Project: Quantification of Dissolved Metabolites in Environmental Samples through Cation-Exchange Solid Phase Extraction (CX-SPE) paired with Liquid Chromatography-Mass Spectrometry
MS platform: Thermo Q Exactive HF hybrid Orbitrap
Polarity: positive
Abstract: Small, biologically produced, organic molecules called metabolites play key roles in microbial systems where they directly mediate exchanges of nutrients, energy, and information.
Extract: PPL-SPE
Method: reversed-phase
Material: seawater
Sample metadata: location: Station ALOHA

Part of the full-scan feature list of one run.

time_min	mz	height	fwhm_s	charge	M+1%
4.79	293.143	2.1e5	3	2	28
4.79	138.995	6.5e4	89	-	-
4.80	199.126	1.5e5	3	-	-
4.80	585.289	1.5e5	4	-	-
4.80	396.166	7.2e4	23	-	-
4.80	188.563	4.1e5	20	-	-
4.80	106.066	3.2e5	3	-	-
4.80	421.149	6.7e4	81	-	-
4.81	296.152	8.7e4	4	-	-
4.81	165.091	8.6e4	6	-	-
4.81	356.207	6.2e4	110	-	-
4.81	311.149	6.0e4	128	-	-
4.81	201.112	3.6e5	3	1	11
4.81	480.258	1.9e5	3	-	-
4.81	119.086	1.3e5	4	-	-
4.81	319.702	1.2e5	2	-	-
4.81	351.144	1.1e5	73	-	-
4.81	218.139	1.0e5	4	-	-
4.81	311.188	9.9e4	3	-	-
4.81	137.096	9.8e4	4	-	-
4.81	397.150	8.6e4	99	-	-
4.81	621.369	8.5e4	2	-	-
4.81	161.060	7.9e4	3	-	-
4.81	444.187	7.7e4	59	-	-
4.81	330.692	6.8e4	2	-	-
4.81	584.305	6.5e4	3	-	-
4.81	482.255	6.1e4	2	-	-
4.82	246.170	2.8e5	3	1	14
4.82	328.215	1.2e5	3	-	-
4.82	381.155	1.0e5	102	-	-
4.82	294.134	8.7e4	3	-	-
4.82	330.162	7.8e4	3	-	-
4.82	363.264	1.2e5	4	-	-
4.82	223.094	1.1e5	3	-	-
4.82	222.526	7.0e4	2	-	-
4.82	643.352	6.6e4	4	-	-
4.82	439.160	6.4e4	93	-	-
4.83	153.127	7.4e4	4	-	-
4.83	379.139	7.2e4	107	-	-
4.83	135.117	5.9e4	7	-	-
4.83	150.091	5.8e4	5	-	-
4.87	134.090	4.5e5	1	-	-
4.87	490.323	1.4e5	3	-	-
4.87	583.294	8.9e4	2	-	-
4.87	561.312	8.8e4	3	-	-
4.87	182.118	1.0e5	4	-	-
4.87	442.208	6.1e4	114	-	-
4.88	183.111	1.4e5	2	-	-
4.89	340.260	3.0e5	3	1	18
4.89	172.071	1.9e5	4	-	-
4.89	266.061	9.0e4	3	-	-
4.89	390.034	6.2e4	4	-	-
4.90	148.552	1.2e5	3	-	-
4.90	385.318	9.5e4	3	-	-
4.90	400.197	7.3e4	107	-	-
4.90	306.081	5.5e5	4	1	14
4.90	160.060	4.5e5	3	2	13
4.90	122.089	3.0e5	3	-	-
4.90	139.547	2.2e5	3	-	-
4.90	296.052	1.5e5	4	-	-
4.90	440.171	1.2e5	3	-	-
4.90	183.115	9.9e4	2	-	-
4.90	200.076	9.9e4	3	-	-
4.90	342.129	8.0e4	4	-	-
4.90	441.176	7.9e4	4	-	-
4.90	230.118	7.8e4	6	-	-
4.90	399.144	7.8e4	3	-	-
4.90	437.181	6.9e4	5	-	-
4.90	292.092	6.2e4	3	-	-
4.90	160.562	6.1e4	4	-	-
4.90	257.596	5.9e4	3	-	-
4.91	151.092	5.1e5	4	1	14
4.91	163.579	1.5e5	3	-	-
4.91	220.589	1.1e5	2	-	-
4.91	137.112	9.5e4	4	-	-
4.91	130.541	9.2e4	4	-	-
4.91	143.066	8.7e4	3	-	-
4.91	152.071	8.5e4	4	-	-
4.91	412.197	7.3e4	118	-	-
4.91	283.065	6.8e4	4	-	-
4.91	151.556	2.7e5	4	-	-
4.91	237.083	2.4e5	4	2	27
4.91	301.102	2.3e5	4	-	-
4.91	150.552	1.7e5	4	-	-
4.91	317.075	8.5e4	4	-	-
4.91	123.097	7.3e4	4	-	-
4.92	132.078	9.2e4	4	-	-
4.92	222.527	9.2e4	12	-	-
4.92	150.085	9.1e4	5	-	-
4.92	172.153	1.3e5	6	-	-
4.92	171.065	1.2e5	4	-	-
4.92	428.192	7.9e4	91	-	-
4.93	188.563	3.6e5	3	-	-
4.93	417.307	2.3e5	2	1	23
4.93	363.144	6.5e4	68	-	-
4.94	394.232	1.5e5	3	-	-
4.94	504.302	8.4e4	2	-	-
4.94	179.090	6.0e4	4	-	-
4.95	463.231	1.7e5	3	-	-
4.95	110.522	2.5e5	24	-	-
